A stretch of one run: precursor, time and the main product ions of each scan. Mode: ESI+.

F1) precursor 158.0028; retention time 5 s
m/z;Int.
55.9348;120
72.9373;24
78.9971;103
84.9597;17
88.9684;29
90.9477;25
97.0076;432
106.9919;481
107.9503;23
111.9683;26
114.9715;14
125.0025;1000
125.9608;24
128.9506;125
135.9452;59
146.9612;72
153.9559;36
158.0028;16

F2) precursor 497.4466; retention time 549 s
m/z;Int.
52.3407;14
56.4238;15
58.6798;14
90.6763;16
135.2139;17
147.6617;17
162.7299;18
194.5594;18
199.1691;38
222.5709;19
283.4653;19
497.4484;1000

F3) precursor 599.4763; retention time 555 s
m/z;Int.
59.0495;35
97.0280;30
100.0754;108
114.0543;29
196.0967;291
198.0139;19
202.9591;21
214.1071;1000
255.2300;32
354.3196;25
369.1628;23
539.7056;24

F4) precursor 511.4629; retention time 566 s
m/z;Int.
63.0035;23
64.8926;24
91.0410;25
113.0785;27
511.4637;1000

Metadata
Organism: Homo sapiens
Mass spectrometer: Q Exactive
Study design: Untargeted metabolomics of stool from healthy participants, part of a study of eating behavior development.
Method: C18 RP-UHPLC, Q Exactive, positive mode
Extract: ethanol-water (9:1)
Material: stool
Clinical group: healthy
Title: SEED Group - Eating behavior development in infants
